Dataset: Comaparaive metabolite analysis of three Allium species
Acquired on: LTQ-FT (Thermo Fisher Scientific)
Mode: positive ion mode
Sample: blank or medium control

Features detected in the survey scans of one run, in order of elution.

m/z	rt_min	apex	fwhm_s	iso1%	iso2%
558.584	14.95	1.7e4	23	-	-
308.269	14.95	1.3e4	106	-	-
380.037	14.95	8.1e3	32	-	-
554.194	14.95	5.5e3	14	-	-
612.166	14.98	1.3e4	23	-	-
540.611	15.01	3.4e4	32	-	-
266.233	15.04	4.0e4	11	-	-
480.156	15.10	3.8e4	123	-	-
249.207	15.10	2.9e4	9	-	-
279.159	15.10	8.3e3	7	-	-
427.041	15.13	3.2e4	13	-	-
391.284	15.16	2.3e4	134	-	-
324.069	15.16	1.4e4	28	-	-
275.010	15.16	1.3e4	44	-	-
182.985	15.16	1.0e4	20	-	-
302.020	15.19	3.4e4	22	-	-
812.417	15.22	1.4e4	63	-	-
268.061	15.22	1.2e4	74	-	-
227.983	15.28	4.1e4	12	-	-
613.597	15.28	1.4e4	13	-	-
810.431	15.31	2.0e4	20	-	-
610.260	15.31	1.3e4	68	-	-
282.101	15.31	9.3e3	11	-	-
272.011	15.34	1.5e4	13	-	-
267.236	15.34	1.3e4	21	-	-
613.163	15.34	9.4e3	32	-	-
142.097	15.37	3.1e4	19	-	-
610.293	15.40	1.4e4	14	-	-
227.983	15.43	4.1e4	9	-	-
702.211	15.43	1.1e4	23	-	-
208.082	15.46	7.0e3	19	-	-
406.923	15.48	2.0e4	66	-	-
376.045	15.51	1.3e4	10	-	-
628.208	15.54	8.0e3	21	-	-
555.174	15.57	2.3e4	95	-	-
630.190	15.57	1.5e4	30	-	-
307.001	15.57	1.4e4	30	-	-
481.156	15.60	1.0e4	41	-	-
305.003	15.60	6.8e3	12	-	-
227.983	15.63	3.9e4	12	-	-
540.946	15.63	2.4e4	32	-	-
236.164	15.66	1.9e4	78	-	-
266.233	15.72	3.3e4	7	31	-
142.098	15.72	3.0e4	5	-	-
357.061	15.72	9.6e3	19	-	-
610.209	15.72	7.6e3	14	-	-
227.983	15.75	4.0e4	65	-	-
224.009	15.75	6.4e3	23	-	-
538.147	15.78	1.5e4	33	-	-
232.980	15.81	1.6e4	60	-	-
610.302	15.84	1.2e4	31	-	-
306.992	15.84	1.1e4	72	-	-
142.098	15.86	3.0e4	7	-	-
195.088	15.86	2.7e4	33	-	-
810.891	15.86	1.4e4	22	-	-
540.612	15.89	2.5e4	12	-	-
236.184	15.89	2.2e4	10	-	-
235.183	15.89	1.4e4	14	-	-
378.025	15.89	1.4e4	127	-	-
394.360	15.92	1.4e4	21	-	-
469.353	15.95	5.1e4	343	-	-
377.041	15.95	3.6e4	113	-	-
249.206	15.95	2.9e4	34	-	-
556.171	15.98	1.6e4	43	-	-
427.040	15.98	1.1e4	8	-	-
818.411	16.04	1.3e4	39	-	-
142.097	16.06	3.8e4	22	-	-
324.069	16.09	1.6e4	69	-	-
1146.748	16.12	2.0e4	72	-	-
811.435	16.18	1.3e4	54	-	-
612.166	16.18	1.1e4	22	-	-
227.984	16.18	7.9e3	15	-	-
275.005	16.21	5.0e3	17	-	-
195.088	16.24	2.5e4	47	-	-
463.130	16.24	2.1e4	8	-	-
656.224	16.24	7.7e3	10	-	-
810.846	16.24	5.7e3	12	-	-
389.111	16.26	1.1e4	29	-	-
609.237	16.26	5.7e3	9	-	-
613.597	16.29	2.4e4	31	-	-
224.186	16.29	2.1e4	25	-	-
1147.751	16.29	1.1e4	17	-	-
274.003	16.29	9.2e3	78	-	-
380.023	16.29	8.4e3	51	-	-
578.310	16.32	1.3e4	12	-	-
376.032	16.35	1.1e4	63	-	-
419.190	16.35	1.1e4	10	-	-
382.029	16.35	1.1e4	20	-	-
308.995	16.35	1.1e4	32	-	-
818.912	16.38	1.4e4	22	-	-
279.159	16.38	1.0e4	41	-	-
377.036	16.40	9.1e3	14	-	-
307.998	16.43	2.0e4	19	-	-
380.036	16.43	1.0e4	34	-	-
142.097	16.46	3.0e4	7	-	-
266.233	16.49	4.0e4	12	-	-
463.130	16.52	2.0e4	19	-	-
419.441	16.52	1.7e4	19	-	-
236.164	16.52	1.6e4	7	-	-
1103.700	16.52	1.3e4	41	-	-
267.236	16.57	1.0e4	20	-	-
811.938	16.60	7.3e3	17	-	-
613.932	16.63	2.3e4	37	-	-
630.189	16.63	1.7e4	15	-	-
378.029	16.63	1.2e4	74	-	-
304.891	16.66	8.0e3	15	-	-
1120.724	16.72	1.7e4	27	-	-
419.190	16.72	1.1e4	10	-	-
614.265	16.74	1.0e4	27	-	-
656.225	16.77	9.5e3	24	-	-
224.185	16.80	1.9e4	22	-	-
308.269	16.80	9.6e3	8	-	-
227.985	16.86	7.7e3	22	-	-
142.097	16.88	3.4e4	26	-	-
419.441	16.88	1.4e4	34	-	-
481.156	16.88	8.7e3	49	-	-
463.130	16.91	2.4e4	112	-	-
199.987	16.91	1.2e4	7	-	-
308.995	16.91	1.2e4	31	-	-
223.015	16.94	9.4e3	14	-	-
227.983	16.97	3.9e4	44	-	-
614.265	16.97	1.1e4	8	-	-
558.919	17.00	2.1e4	12	-	-
818.411	17.00	1.6e4	20	-	-
612.166	17.00	1.0e4	32	-	-
142.097	17.02	3.4e4	12	-	-
249.206	17.02	3.2e4	44	-	-
294.264	17.02	1.9e4	132	-	-
812.418	17.02	1.8e4	25	-	-
578.812	17.02	8.3e3	19	-	-
224.008	17.02	8.3e3	35	-	-
266.235	17.02	5.7e3	17	-	-
236.184	17.08	3.1e4	133	-	-
195.088	17.08	2.5e4	29	-	-
236.164	17.11	1.8e4	47	-	-
353.022	17.11	9.2e3	10	-	-
315.093	17.14	8.6e3	29	-	-
142.097	17.17	3.6e4	15	-	-
376.028	17.17	1.9e4	164	-	-
324.069	17.17	1.7e4	20	-	-
526.965	17.17	1.3e4	10	-	-
538.147	17.17	1.2e4	17	-	-
236.114	17.17	1.1e4	20	-	-
818.913	17.17	1.0e4	52	-	-
199.988	17.28	1.3e4	27	-	-
249.206	17.36	3.3e4	83	-	-
614.266	17.36	1.9e4	15	-	-
610.261	17.36	1.4e4	78	-	-
380.036	17.36	1.2e4	62	-	-
305.003	17.36	1.1e4	42	-	-
1147.752	17.39	1.3e4	35	-	-
702.211	17.42	1.4e4	24	-	-
382.029	17.42	1.0e4	42	-	-
419.190	17.45	1.8e4	18	-	-
380.022	17.45	1.1e4	12	-	-
810.948	17.45	9.1e3	25	-	-
811.879	17.45	7.6e3	13	-	-
628.221	17.50	9.7e3	13	-	-
656.225	17.50	7.5e3	8	-	-
232.980	17.50	7.4e3	8	-	-
266.232	17.53	4.6e4	22	-	-
406.923	17.56	2.5e4	111	-	-
810.891	17.56	1.6e4	11	-	-
235.177	17.56	1.4e4	45	-	-
538.147	17.56	1.4e4	12	-	-
376.045	17.59	1.0e4	22	-	-
302.020	17.61	3.8e4	127	-	-
377.041	17.61	3.5e4	64	-	-
419.441	17.64	1.6e4	13	-	-
267.236	17.70	9.8e3	52	-	-
389.111	17.75	1.2e4	10	-	-
353.022	17.75	1.1e4	25	-	-
559.253	17.78	1.2e4	18	-	-
275.010	17.78	9.6e3	15	-	-
142.097	17.84	3.9e4	38	-	-
378.042	17.89	9.2e3	22	-	-
224.185	17.92	1.7e4	15	-	-
578.811	17.92	1.1e4	12	-	-
628.212	17.92	1.1e4	12	-	-
142.097	17.94	3.8e4	12	-	-
195.088	17.94	2.6e4	64	-	-
380.023	17.94	1.0e4	74	-	-
812.417	17.97	1.8e4	23	-	-
236.114	17.97	1.1e4	28	-	-
1146.749	18.00	2.0e4	16	-	-
818.411	18.00	1.5e4	33	-	-
223.014	18.00	1.0e4	8	-	-
235.183	18.00	8.0e3	15	-	-
1147.754	18.08	1.5e4	44	-	-
308.269	18.08	1.1e4	20	-	-
324.207	18.11	8.1e3	21	-	-
207.159	18.11	6.3e3	18	-	-
236.184	18.14	3.1e4	14	-	-
382.029	18.14	1.4e4	30	-	-
531.944	18.14	1.1e4	13	-	-
630.190	18.19	1.5e4	44	-	-
610.303	18.22	9.3e3	43	-	-
386.019	18.24	6.7e3	10	-	-
306.992	18.27	1.2e4	198	-	-
609.310	18.27	8.0e3	13	-	-
